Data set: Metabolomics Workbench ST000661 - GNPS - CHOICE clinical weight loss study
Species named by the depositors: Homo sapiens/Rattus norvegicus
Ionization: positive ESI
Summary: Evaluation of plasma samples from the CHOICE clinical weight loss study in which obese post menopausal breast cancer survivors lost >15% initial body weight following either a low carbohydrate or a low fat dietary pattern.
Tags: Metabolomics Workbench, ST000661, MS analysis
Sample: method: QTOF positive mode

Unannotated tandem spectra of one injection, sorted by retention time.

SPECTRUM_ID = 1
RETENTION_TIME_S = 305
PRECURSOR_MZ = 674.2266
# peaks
616.1770 1.000; 614.1816 0.390;
674.2282 0.208; 557.1591 0.068;
441.9869 0.055
$$$$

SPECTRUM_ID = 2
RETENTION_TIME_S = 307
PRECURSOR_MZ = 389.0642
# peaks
195.0358 1.000; 116.9683 0.324;
371.0538 0.170; 134.9786 0.059;
389.0644 0.053
$$$$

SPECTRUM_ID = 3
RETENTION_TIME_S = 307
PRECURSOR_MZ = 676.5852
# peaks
184.0731 1.000; 616.1760 0.887;
185.0769 0.169; 557.1646 0.064
$$$$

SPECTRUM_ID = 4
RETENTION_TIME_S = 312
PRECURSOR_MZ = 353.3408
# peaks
232.9809 1.000; 293.0038 0.968;
353.3417 0.389; 148.8884 0.360;
69.0712 0.243; 250.9959 0.126;
146.8709 0.104; 195.0370 0.083;
116.9671 0.065; 172.9259 0.063
$$$$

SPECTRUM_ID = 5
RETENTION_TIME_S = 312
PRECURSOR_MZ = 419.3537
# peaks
149.0229 1.000; 153.0550 0.395;
275.1643 0.135; 314.9812 0.098;
167.0341 0.063; 377.9903 0.047;
71.0876 0.043; 255.1047 0.039;
303.1995 0.032; 293.1883 0.031
$$$$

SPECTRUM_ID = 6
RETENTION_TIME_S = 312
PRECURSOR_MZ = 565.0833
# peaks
371.0543 1.000; 195.0354 0.305;
329.0083 0.163; 565.0824 0.083;
310.9966 0.056; 116.9679 0.031;
268.9503 0.031
$$$$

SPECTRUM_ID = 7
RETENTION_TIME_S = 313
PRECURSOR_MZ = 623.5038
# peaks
623.5004 1.000; 511.1879 0.147;
567.2558 0.112; 195.0344 0.040;
329.0074 0.035; 563.3088 0.034;
606.4028 0.027; 605.4133 0.027;
337.2746 0.027; 545.2714 0.023
$$$$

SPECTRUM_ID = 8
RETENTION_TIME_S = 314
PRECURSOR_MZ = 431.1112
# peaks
237.0827 1.000; 195.0352 0.645;
116.9679 0.181; 431.1155 0.122;
134.9772 0.039
$$$$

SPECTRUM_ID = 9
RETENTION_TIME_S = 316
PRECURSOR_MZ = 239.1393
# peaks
197.0950 1.000; 127.0479 0.899;
59.0532 0.646; 163.0782 0.575;
105.0335 0.493; 116.9657 0.455;
77.0393 0.448; 170.0811 0.386;
84.0841 0.358; 155.0426 0.337
$$$$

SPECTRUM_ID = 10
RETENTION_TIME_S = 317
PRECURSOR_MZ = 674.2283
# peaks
616.1760 1.000; 614.1811 0.200;
674.2245 0.163; 557.1663 0.044
$$$$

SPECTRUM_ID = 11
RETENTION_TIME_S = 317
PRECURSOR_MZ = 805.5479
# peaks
805.5399 1.000; 723.5356 0.719;
664.4692 0.258; 540.4775 0.141;
723.5740 0.068; 746.4711 0.055;
184.0766 0.044; 680.4379 0.026
$$$$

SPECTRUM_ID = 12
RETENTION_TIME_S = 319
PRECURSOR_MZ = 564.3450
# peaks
564.3411 1.000; 219.1738 0.583;
346.1751 0.397; 260.1623 0.231;
203.1440 0.060; 547.3388 0.044;
346.2040 0.039; 260.1865 0.027;
195.0428 0.027
$$$$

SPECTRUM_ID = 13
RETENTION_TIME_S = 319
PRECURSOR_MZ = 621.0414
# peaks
427.0113 1.000; 621.0464 0.906;
603.0281 0.375; 324.9060 0.280;
232.9785 0.169; 232.9942 0.137;
603.0710 0.117; 473.0467 0.078;
445.0224 0.076
$$$$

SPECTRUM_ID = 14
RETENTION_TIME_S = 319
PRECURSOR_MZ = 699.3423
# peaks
639.1615 1.000; 657.1627 0.203;
638.1605 0.107; 595.1683 0.087;
522.1375 0.067; 522.1617 0.052;
595.1548 0.048; 614.3400 0.032
$$$$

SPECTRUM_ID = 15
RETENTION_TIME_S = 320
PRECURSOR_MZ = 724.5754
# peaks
665.4718 1.000; 541.4791 0.664;
664.4697 0.116; 540.4763 0.110
$$$$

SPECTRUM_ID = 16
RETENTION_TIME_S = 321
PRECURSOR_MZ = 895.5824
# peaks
701.5647 1.000; 895.5782 0.621;
184.0725 0.338; 701.5339 0.192;
725.5338 0.108; 617.1928 0.100;
835.4597 0.093; 810.6107 0.069;
723.5385 0.065
$$$$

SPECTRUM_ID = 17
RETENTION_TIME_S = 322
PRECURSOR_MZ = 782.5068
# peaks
782.5125 1.000; 184.0733 0.221;
260.1649 0.118; 724.5461 0.115;
346.1762 0.093; 219.1712 0.084;
564.3419 0.080; 641.5054 0.043;
541.4811 0.028; 616.1934 0.023
$$$$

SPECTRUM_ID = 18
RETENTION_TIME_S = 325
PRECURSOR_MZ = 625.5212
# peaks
195.0349 1.000; 625.5168 0.855;
339.2871 0.099; 116.9679 0.083;
431.3545 0.039
$$$$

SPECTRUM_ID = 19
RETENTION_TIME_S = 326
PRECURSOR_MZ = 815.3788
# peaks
603.0290 1.000; 621.0403 0.815;
195.0356 0.768; 797.0662 0.646;
427.0092 0.478; 621.1855 0.183;
324.9096 0.095; 609.2675 0.092;
232.9887 0.060; 621.3391 0.048
$$$$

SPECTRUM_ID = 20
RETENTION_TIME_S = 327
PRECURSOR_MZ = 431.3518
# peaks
167.0702 1.000; 237.0819 0.701;
165.0904 0.636; 195.0360 0.353;
166.0938 0.335; 151.0749 0.256;
207.0998 0.191; 413.3406 0.177;
403.3530 0.168; 193.0857 0.145
$$$$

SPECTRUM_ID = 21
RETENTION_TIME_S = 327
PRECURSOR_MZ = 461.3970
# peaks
461.3991 1.000; 419.3523 0.323;
443.3507 0.221; 195.0374 0.196;
277.2321 0.117; 267.1508 0.115;
411.3750 0.071; 401.3487 0.070;
177.0899 0.047; 155.0674 0.044
$$$$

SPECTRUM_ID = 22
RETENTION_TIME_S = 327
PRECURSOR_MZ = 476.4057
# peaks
431.3528 1.000; 167.0665 0.137;
476.4075 0.116
$$$$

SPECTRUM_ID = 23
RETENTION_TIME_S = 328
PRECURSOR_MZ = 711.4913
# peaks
652.4664 1.000; 528.4756 0.721;
709.3016 0.064
$$$$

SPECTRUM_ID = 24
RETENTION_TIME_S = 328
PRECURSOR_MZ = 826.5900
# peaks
808.5828 1.000; 826.5970 0.870;
184.0722 0.273; 632.1719 0.143;
767.4553 0.071; 573.1655 0.033;
823.9651 0.033; 643.5109 0.031
$$$$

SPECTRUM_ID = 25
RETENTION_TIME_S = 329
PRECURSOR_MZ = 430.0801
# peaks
165.0913 1.000; 163.1123 0.226;
205.1232 0.168; 219.1386 0.139;
411.3618 0.133; 177.0909 0.130;
191.1074 0.128; 149.0951 0.123;
166.0945 0.105; 401.3440 0.099
$$$$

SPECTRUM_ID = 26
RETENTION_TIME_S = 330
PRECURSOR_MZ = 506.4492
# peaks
506.4507 1.000; 59.0631 0.726;
60.0841 0.709; 429.3702 0.616;
430.3764 0.610; 448.3937 0.581;
167.0690 0.532; 458.3637 0.490;
471.3807 0.397; 428.3541 0.379
$$$$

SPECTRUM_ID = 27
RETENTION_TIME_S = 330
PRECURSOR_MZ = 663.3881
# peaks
217.0174 1.000; 663.3961 0.532;
469.3672 0.293; 469.3257 0.088
$$$$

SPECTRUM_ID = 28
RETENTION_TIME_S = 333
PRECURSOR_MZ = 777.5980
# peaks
718.4507 1.000; 594.4576 0.947;
184.0728 0.535; 371.1010 0.244;
355.0695 0.225; 372.1011 0.219;
356.0704 0.212; 742.1954 0.201;
593.4518 0.146; 446.1219 0.142
$$$$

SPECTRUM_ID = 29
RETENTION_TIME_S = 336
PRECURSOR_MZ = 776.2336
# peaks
776.2321 1.000; 371.1008 0.367;
355.0699 0.349; 445.1200 0.226;
429.0894 0.204; 281.0521 0.149;
503.1080 0.144; 741.1947 0.138;
341.0186 0.120; 519.1390 0.057
$$$$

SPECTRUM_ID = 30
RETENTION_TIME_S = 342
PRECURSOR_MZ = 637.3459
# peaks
637.3423 1.000; 431.1740 0.154;
229.0964 0.123; 297.1225 0.101;
353.1856 0.074; 285.1620 0.067;
319.0534 0.059; 431.1959 0.033;
375.1119 0.024; 367.2057 0.024
$$$$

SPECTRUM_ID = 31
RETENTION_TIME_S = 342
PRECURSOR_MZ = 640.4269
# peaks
195.0363 1.000; 640.4299 0.186;
116.9691 0.177; 165.0910 0.172;
429.3755 0.170; 623.3204 0.062
$$$$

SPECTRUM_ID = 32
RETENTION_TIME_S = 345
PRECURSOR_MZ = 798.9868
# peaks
411.0461 1.000; 217.0163 0.573;
595.4687 0.415; 605.0619 0.411;
587.0559 0.233; 778.5456 0.193;
781.0759 0.185; 605.0875 0.147;
573.4739 0.083; 719.4799 0.076
$$$$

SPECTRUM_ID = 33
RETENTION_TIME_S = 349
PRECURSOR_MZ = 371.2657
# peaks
371.2681 1.000; 195.0350 0.705;
162.9467 0.535; 362.2627 0.513;
116.9687 0.513; 264.2698 0.205;
268.9469 0.159; 136.9299 0.099;
290.2840 0.096; 252.9594 0.089
$$$$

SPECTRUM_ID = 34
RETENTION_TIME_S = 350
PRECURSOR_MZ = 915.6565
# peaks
915.6586 1.000; 844.5937 0.179;
857.6097 0.080; 727.5641 0.049;
725.6022 0.049; 86.0989 0.034;
725.5565 0.025; 71.0740 0.012
$$$$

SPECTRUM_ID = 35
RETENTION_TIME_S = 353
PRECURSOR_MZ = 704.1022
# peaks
184.0732 1.000; 125.0005 0.050;
685.5635 0.031
$$$$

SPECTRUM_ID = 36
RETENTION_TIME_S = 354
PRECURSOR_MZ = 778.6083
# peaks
184.0733 1.000; 185.0758 0.174;
637.5184 0.095; 719.4659 0.083;
595.4656 0.082; 760.5757 0.072;
616.1827 0.053; 719.4963 0.047;
573.4833 0.040; 776.1106 0.039
$$$$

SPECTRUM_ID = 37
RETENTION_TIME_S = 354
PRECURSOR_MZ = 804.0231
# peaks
184.0741 1.000; 745.5541 0.914;
782.5807 0.181; 788.5983 0.145;
745.5784 0.068; 124.9966 0.065;
784.5735 0.054; 185.0802 0.035
$$$$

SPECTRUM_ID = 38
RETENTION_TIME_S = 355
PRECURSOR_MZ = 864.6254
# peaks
806.5687 1.000; 184.0738 0.140;
864.6241 0.140; 604.5391 0.047
$$$$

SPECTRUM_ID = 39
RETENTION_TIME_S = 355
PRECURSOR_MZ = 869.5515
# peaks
869.5532 1.000; 341.3070 0.193;
583.3255 0.107; 287.2359 0.092;
565.3127 0.089; 449.2944 0.065;
851.5611 0.049; 184.0737 0.047;
269.2251 0.039; 811.5924 0.026
$$$$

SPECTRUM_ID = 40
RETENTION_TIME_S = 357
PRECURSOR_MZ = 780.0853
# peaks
184.0716 1.000; 720.4700 0.554;
596.4722 0.420
$$$$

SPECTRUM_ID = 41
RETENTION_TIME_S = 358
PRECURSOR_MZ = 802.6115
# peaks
744.5552 1.000; 184.0731 0.266;
743.4631 0.140; 619.4685 0.134;
219.1747 0.117; 743.5100 0.065;
220.1789 0.057; 619.5235 0.045
$$$$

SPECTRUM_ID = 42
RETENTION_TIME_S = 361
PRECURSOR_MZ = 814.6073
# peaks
184.0729 1.000; 756.5529 0.745;
673.5177 0.490; 755.4703 0.081;
629.5407 0.079; 627.5378 0.069;
631.5203 0.056; 631.4708 0.050;
754.5328 0.042; 729.4665 0.039
$$$$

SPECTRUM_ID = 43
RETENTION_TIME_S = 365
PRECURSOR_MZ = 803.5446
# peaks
803.5489 1.000; 184.0728 0.248;
744.4983 0.116; 620.4786 0.101;
744.4568 0.058; 770.5678 0.024;
640.4421 0.022; 220.2028 0.019;
782.5677 0.018
$$$$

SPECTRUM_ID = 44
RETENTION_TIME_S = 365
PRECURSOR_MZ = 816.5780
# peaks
816.5896 1.000; 184.0719 0.270;
807.5712 0.177; 808.5791 0.139;
806.5679 0.067; 809.5785 0.064;
627.5316 0.039; 185.0770 0.014;
758.5757 0.013; 804.5525 0.010
$$$$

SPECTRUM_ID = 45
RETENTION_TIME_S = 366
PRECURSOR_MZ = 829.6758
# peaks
770.4822 1.000; 646.4892 0.826;
645.4847 0.120; 624.5090 0.088;
769.4774 0.086; 826.9229 0.056;
146.9818 0.043
$$$$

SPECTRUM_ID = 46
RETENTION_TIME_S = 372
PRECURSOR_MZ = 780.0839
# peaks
184.0742 1.000; 758.5751 0.405;
759.5861 0.160; 125.0020 0.156;
760.5794 0.151; 496.3353 0.072;
575.4909 0.056; 419.2581 0.051;
478.3375 0.048; 166.0615 0.038
$$$$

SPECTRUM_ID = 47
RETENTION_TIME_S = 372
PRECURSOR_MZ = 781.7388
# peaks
184.0737 1.000; 722.4833 0.661;
598.4886 0.543; 576.5110 0.139;
758.5710 0.133; 721.4854 0.128;
146.9810 0.101; 526.3262 0.064;
597.4813 0.048; 502.3375 0.044
$$$$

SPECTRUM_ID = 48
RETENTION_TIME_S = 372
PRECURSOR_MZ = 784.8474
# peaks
184.0739 1.000; 185.0764 0.523;
186.0780 0.269; 782.0897 0.144;
125.0006 0.077; 86.0986 0.031
$$$$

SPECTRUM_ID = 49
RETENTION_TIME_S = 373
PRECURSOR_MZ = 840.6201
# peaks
782.5702 1.000; 184.0731 0.176;
840.6251 0.129
$$$$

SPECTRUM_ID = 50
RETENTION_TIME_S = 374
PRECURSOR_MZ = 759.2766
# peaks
184.0743 1.000; 125.0007 0.054;
185.0764 0.040
$$$$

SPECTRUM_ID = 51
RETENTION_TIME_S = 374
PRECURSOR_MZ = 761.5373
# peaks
184.0740 1.000; 185.0767 0.394;
186.0790 0.275; 187.0818 0.044;
125.0007 0.032
$$$$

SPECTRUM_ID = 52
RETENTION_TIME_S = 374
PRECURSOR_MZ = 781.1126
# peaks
597.4883 1.000; 184.0753 0.999;
721.4719 0.778; 575.4983 0.368;
761.5975 0.309; 597.5115 0.230;
722.4761 0.190; 186.0795 0.185;
760.5844 0.163; 185.0747 0.136
$$$$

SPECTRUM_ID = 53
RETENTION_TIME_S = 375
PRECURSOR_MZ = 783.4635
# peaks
184.0741 1.000; 185.0766 0.250;
781.0868 0.085; 125.0008 0.050
$$$$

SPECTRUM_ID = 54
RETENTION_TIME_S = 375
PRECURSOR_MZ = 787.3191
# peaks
184.0746 1.000; 186.0765 0.441;
759.5790 0.297; 185.0759 0.245;
502.3531 0.161; 758.5608 0.099
$$$$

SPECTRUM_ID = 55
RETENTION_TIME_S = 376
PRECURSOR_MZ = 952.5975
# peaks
758.5700 1.000; 952.5981 0.212;
184.0735 0.129
$$$$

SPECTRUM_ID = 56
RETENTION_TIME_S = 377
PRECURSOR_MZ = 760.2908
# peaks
184.0735 1.000; 185.0769 0.217;
125.0004 0.058; 186.0785 0.045
$$$$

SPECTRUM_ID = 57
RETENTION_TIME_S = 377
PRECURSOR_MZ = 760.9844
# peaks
184.0738 1.000; 185.0769 0.291;
186.0775 0.119; 125.0005 0.046;
758.1706 0.040
$$$$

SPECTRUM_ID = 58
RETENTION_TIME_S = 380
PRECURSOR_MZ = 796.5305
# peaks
184.0737 1.000; 796.5219 0.693;
579.5333 0.129; 737.4592 0.109;
575.5017 0.062; 361.2751 0.058
$$$$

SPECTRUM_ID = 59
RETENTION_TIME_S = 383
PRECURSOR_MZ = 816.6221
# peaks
758.5713 1.000; 184.0734 0.231;
675.5347 0.133
$$$$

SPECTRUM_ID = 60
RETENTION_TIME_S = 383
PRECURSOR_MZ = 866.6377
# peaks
808.5864 1.000; 866.6358 0.158;
184.0731 0.141
$$$$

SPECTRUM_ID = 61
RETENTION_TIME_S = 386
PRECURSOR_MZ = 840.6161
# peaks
782.5713 1.000; 184.0735 0.159;
655.5596 0.076
$$$$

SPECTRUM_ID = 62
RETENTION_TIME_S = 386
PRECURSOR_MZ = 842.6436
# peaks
784.5867 1.000; 842.6320 0.208;
184.0730 0.186; 783.4985 0.051;
659.5015 0.048
$$$$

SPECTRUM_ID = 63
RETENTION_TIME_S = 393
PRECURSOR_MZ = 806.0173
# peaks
184.0731 1.000; 746.5065 0.268;
796.5917 0.154; 797.6250 0.123;
780.5548 0.101; 622.4885 0.082;
573.4772 0.078; 532.2501 0.075;
806.0251 0.062; 797.5851 0.062
$$$$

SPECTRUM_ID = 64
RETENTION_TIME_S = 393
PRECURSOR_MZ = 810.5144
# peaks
184.0732 1.000; 616.1759 0.576;
185.0764 0.166; 186.0778 0.062;
808.0226 0.045
$$$$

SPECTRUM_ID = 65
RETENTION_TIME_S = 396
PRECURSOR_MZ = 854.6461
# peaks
796.5878 1.000; 854.6543 0.667;
184.0734 0.201
$$$$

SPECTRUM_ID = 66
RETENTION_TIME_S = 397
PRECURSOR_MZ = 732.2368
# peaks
184.0732 1.000; 124.9999 0.036
$$$$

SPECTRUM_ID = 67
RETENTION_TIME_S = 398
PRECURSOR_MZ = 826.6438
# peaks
768.5888 1.000; 184.0731 0.167
$$$$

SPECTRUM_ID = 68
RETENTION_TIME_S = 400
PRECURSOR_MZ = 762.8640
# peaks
184.0740 1.000; 185.0767 0.378;
186.0780 0.157; 760.1721 0.082;
125.0005 0.039
$$$$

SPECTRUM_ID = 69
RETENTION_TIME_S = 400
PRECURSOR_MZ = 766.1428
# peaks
580.5372 1.000; 184.0733 0.874;
762.5994 0.523; 185.0763 0.389;
625.5297 0.197; 186.0774 0.185;
581.5336 0.137; 579.5355 0.137;
581.5549 0.132; 124.9990 0.102
$$$$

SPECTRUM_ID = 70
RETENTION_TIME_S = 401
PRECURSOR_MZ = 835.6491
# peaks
184.0742 1.000; 185.0765 0.330;
832.9561 0.173; 125.0006 0.066
$$$$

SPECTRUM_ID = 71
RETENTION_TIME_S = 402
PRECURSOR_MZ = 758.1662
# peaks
184.0726 1.000; 125.0007 0.052
$$$$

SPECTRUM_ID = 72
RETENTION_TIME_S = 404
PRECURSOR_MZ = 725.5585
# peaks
361.2766 1.000; 362.2777 0.842;
364.2617 0.620; 365.2665 0.449;
584.5137 0.357; 707.5221 0.107;
485.2860 0.103; 279.2707 0.083;
439.3015 0.061; 269.2232 0.060
$$$$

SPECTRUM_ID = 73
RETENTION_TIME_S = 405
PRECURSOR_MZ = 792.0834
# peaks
184.0728 1.000; 124.9995 0.147;
600.5313 0.136; 765.6193 0.077;
606.5717 0.068; 783.6099 0.039;
651.5265 0.035; 651.5481 0.035
$$$$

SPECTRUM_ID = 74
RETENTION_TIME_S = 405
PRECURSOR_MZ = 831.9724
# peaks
184.0735 1.000; 811.5924 0.940;
810.5989 0.490; 810.5781 0.178;
773.5984 0.174; 810.6147 0.150;
185.0734 0.128; 648.5612 0.080;
263.1132 0.051; 811.6355 0.045
$$$$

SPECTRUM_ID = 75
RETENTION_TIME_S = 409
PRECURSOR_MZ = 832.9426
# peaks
649.5166 1.000; 773.5122 0.868;
627.5348 0.087; 146.9821 0.053
$$$$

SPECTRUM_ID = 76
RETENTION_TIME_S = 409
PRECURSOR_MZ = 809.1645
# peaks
184.0737 1.000; 786.5988 0.430;
125.0003 0.115; 603.5230 0.090;
625.5162 0.081; 524.3605 0.053;
166.0642 0.043; 749.5317 0.033;
502.3392 0.030
$$$$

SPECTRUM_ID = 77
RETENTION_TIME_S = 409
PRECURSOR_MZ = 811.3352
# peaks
184.0738 1.000; 125.0005 0.056;
185.0762 0.031
$$$$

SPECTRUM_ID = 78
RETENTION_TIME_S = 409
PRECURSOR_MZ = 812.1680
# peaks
184.0739 1.000; 185.0765 0.165;
125.0005 0.056; 809.0272 0.040
$$$$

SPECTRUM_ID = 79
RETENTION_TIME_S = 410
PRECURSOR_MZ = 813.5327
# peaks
184.0736 1.000; 185.0766 0.387;
186.0782 0.254; 811.0291 0.062;
124.9997 0.035
$$$$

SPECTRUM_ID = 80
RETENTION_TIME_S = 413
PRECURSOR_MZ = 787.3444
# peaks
184.0737 1.000; 185.0763 0.094;
125.0005 0.051; 785.1111 0.041
$$$$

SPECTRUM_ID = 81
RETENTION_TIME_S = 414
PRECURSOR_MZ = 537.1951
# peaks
282.0521 1.000; 281.0514 0.874;
504.1078 0.637; 520.1406 0.543;
416.0362 0.380; 147.0662 0.189;
327.9684 0.183; 342.0214 0.164;
415.0401 0.121; 326.9639 0.104
$$$$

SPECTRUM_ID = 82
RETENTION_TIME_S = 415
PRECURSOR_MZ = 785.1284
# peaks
184.0745 1.000; 185.0899 0.031
$$$$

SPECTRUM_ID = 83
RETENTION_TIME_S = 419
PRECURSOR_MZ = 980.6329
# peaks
786.6010 1.000; 980.6329 0.288;
184.0736 0.106
$$$$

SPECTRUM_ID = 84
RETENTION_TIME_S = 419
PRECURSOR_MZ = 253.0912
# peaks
195.0363 1.000; 116.9680 0.711;
59.0640 0.518; 134.9787 0.087;
114.9502 0.035; 152.9875 0.030
$$$$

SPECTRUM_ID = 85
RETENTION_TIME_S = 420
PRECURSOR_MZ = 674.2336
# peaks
616.1742 1.000; 614.1779 0.279;
674.2266 0.197; 337.2693 0.036
$$$$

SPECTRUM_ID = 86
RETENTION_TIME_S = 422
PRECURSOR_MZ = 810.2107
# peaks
616.1771 1.000; 810.2059 0.807;
184.0733 0.084
$$$$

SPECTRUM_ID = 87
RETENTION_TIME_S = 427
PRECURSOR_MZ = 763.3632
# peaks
184.0735 1.000; 185.0761 0.121;
125.0005 0.060; 761.1993 0.042
$$$$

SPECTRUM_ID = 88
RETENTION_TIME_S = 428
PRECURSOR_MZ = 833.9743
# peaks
650.5344 1.000; 184.0738 0.832;
774.4813 0.747; 185.0800 0.056
$$$$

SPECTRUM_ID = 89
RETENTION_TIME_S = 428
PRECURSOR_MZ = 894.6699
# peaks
836.6168 1.000; 894.6688 0.127;
184.0730 0.116
$$$$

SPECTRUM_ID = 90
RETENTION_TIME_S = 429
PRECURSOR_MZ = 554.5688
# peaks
536.5318 1.000; 265.2718 0.441;
264.2679 0.279; 266.2753 0.210;
518.5228 0.094; 283.2811 0.064;
253.2710 0.043; 506.5205 0.042;
534.5267 0.036; 284.2851 0.035
$$$$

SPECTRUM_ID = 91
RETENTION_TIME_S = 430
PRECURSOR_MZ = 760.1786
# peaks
184.0725 1.000; 741.6215 0.068;
125.0020 0.055
$$$$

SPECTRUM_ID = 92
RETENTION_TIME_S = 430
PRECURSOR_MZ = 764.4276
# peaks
184.0728 1.000; 185.0756 0.290;
579.5322 0.245; 186.0775 0.102;
762.1844 0.055; 125.0002 0.040
$$$$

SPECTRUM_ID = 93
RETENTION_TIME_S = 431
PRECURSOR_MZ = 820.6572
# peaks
762.6010 1.000; 184.0729 0.228
$$$$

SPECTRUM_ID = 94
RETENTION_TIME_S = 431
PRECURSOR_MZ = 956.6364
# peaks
762.6026 1.000; 956.6335 0.303;
184.0728 0.109
$$$$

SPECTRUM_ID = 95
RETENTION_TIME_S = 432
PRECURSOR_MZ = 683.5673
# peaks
361.2721 1.000; 362.2779 0.982;
666.5175 0.890; 648.5151 0.563;
337.2704 0.286; 270.2292 0.224;
203.1790 0.204; 129.0678 0.172;
287.2388 0.152; 272.2401 0.107
$$$$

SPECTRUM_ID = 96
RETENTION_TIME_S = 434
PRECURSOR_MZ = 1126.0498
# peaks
838.6361 1.000; 184.0743 0.619;
125.0021 0.065; 185.0763 0.062;
574.5109 0.035; 506.3571 0.033;
166.0644 0.031; 788.6301 0.031
$$$$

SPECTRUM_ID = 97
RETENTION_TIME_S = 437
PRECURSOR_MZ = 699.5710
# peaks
337.2732 1.000; 699.5714 0.274;
599.5071 0.203; 149.1301 0.135;
245.2263 0.119; 263.2386 0.112;
59.0616 0.080; 175.1485 0.055;
161.1340 0.035
$$$$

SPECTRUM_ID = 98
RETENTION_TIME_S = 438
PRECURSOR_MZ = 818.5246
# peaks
758.4999 1.000; 184.0744 0.334;
818.5248 0.188; 715.4607 0.124;
789.6138 0.121; 759.6254 0.100;
759.5403 0.096; 185.0777 0.059;
488.2496 0.051; 445.1232 0.047
$$$$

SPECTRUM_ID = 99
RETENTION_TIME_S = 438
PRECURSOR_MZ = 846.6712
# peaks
788.6155 1.000; 184.0731 0.182
$$$$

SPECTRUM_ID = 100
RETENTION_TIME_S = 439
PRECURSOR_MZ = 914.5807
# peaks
914.5841 1.000; 579.5349 0.889;
720.5544 0.557; 195.0360 0.219;
579.5771 0.030; 116.9729 0.029
$$$$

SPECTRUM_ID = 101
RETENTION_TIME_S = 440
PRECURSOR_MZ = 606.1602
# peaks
279.1150 1.000; 280.1177 0.738;
336.1812 0.670; 335.1776 0.593;
223.0516 0.405; 272.2094 0.325;
271.2056 0.264; 550.2585 0.223;
224.0548 0.167; 297.1252 0.157
$$$$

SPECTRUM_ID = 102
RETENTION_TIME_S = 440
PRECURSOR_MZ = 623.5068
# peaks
623.5043 1.000; 606.3141 0.124;
215.1437 0.062; 567.2587 0.054;
337.2721 0.051; 617.1526 0.050;
159.0822 0.046; 271.2082 0.039;
279.1159 0.034; 287.2514 0.032
$$$$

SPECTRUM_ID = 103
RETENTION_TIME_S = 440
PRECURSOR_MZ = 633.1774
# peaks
633.1822 1.000; 616.1774 0.676;
571.1812 0.421; 498.1420 0.222;
615.1680 0.152; 556.1580 0.149;
560.1517 0.138; 618.1483 0.080;
574.1545 0.070; 498.1696 0.059
$$$$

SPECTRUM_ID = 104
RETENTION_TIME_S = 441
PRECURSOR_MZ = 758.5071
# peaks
184.0733 1.000; 758.5046 0.549;
740.6368 0.092; 715.4575 0.092;
578.5722 0.078; 617.5824 0.044;
432.2150 0.035; 756.1755 0.034;
265.2719 0.034
$$$$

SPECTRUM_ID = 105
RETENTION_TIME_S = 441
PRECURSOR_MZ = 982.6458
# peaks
788.6172 1.000; 982.6495 0.283;
184.0736 0.166; 787.6130 0.048;
786.1182 0.037
$$$$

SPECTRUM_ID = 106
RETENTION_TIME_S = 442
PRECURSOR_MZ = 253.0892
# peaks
195.0366 1.000; 116.9689 0.703;
59.0649 0.398; 253.0886 0.097;
134.9800 0.055; 114.9534 0.040
$$$$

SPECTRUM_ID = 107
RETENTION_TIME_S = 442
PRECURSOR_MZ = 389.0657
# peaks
195.0366 1.000; 116.9685 0.303;
371.0552 0.170; 389.0627 0.042;
134.9787 0.039
$$$$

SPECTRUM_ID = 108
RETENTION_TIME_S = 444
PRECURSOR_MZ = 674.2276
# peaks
616.1770 1.000; 674.2315 0.142;
614.1769 0.117; 614.1966 0.087;
557.1613 0.044
$$$$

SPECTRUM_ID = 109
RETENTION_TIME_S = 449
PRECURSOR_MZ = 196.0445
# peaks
116.9688 1.000; 117.9716 0.972;
88.9372 0.182; 115.9554 0.079;
89.9425 0.066; 114.9513 0.065;
113.9500 0.065; 135.9827 0.058;
154.9771 0.057; 134.9774 0.057
$$$$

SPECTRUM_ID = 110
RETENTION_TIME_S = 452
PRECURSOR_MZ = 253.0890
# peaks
195.0361 1.000; 116.9685 0.900;
59.0638 0.449; 253.0893 0.082;
134.9785 0.069; 114.9542 0.050;
152.9891 0.035; 88.9379 0.034
$$$$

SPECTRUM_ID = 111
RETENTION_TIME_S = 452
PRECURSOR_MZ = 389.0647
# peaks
195.0359 1.000; 116.9683 0.319;
371.0546 0.212; 389.0656 0.058;
134.9780 0.044
$$$$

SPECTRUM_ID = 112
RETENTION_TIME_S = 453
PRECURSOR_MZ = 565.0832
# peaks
371.0557 1.000; 195.0354 0.271;
329.0064 0.152; 565.0841 0.121;
310.9972 0.081; 268.9502 0.043;
116.9688 0.034
$$$$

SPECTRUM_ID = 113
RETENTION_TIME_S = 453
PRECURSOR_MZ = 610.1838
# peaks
610.1853 1.000; 355.0702 0.614;
281.0505 0.119; 221.0841 0.117;
266.9989 0.107; 400.9843 0.068;
415.0361 0.043; 489.0570 0.036;
147.0647 0.032; 577.1320 0.030
$$$$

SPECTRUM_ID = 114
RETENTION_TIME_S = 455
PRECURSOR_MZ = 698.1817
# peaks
638.1603 1.000; 495.2663 0.795;
698.1814 0.451; 439.2044 0.318;
551.3254 0.264; 383.1385 0.203;
656.1769 0.155; 594.1619 0.111;
607.3778 0.105; 594.1735 0.079
$$$$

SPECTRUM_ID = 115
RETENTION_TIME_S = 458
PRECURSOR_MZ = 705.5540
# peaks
686.4324 1.000; 314.2771 0.677;
663.4429 0.655; 607.3920 0.502;
551.3391 0.358; 313.2738 0.270;
184.0748 0.069
$$$$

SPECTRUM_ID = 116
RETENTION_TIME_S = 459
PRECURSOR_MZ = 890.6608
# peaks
890.6641 1.000; 184.0745 0.126;
707.5872 0.056; 830.5586 0.027;
195.0388 0.025; 831.5854 0.020;
887.9647 0.014; 104.1085 0.007
$$$$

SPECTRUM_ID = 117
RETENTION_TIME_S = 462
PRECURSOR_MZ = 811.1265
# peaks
617.1779 1.000; 626.5872 0.179;
750.5831 0.130; 751.5781 0.121;
616.1690 0.089; 616.1971 0.085;
627.5889 0.054; 184.0727 0.053
$$$$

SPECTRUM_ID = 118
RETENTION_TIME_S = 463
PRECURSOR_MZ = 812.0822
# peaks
618.1814 1.000; 617.1810 0.528;
752.5856 0.469; 184.0737 0.304;
628.5933 0.251; 616.1865 0.154;
809.6310 0.151; 788.6558 0.149;
752.6181 0.121; 627.6024 0.089
$$$$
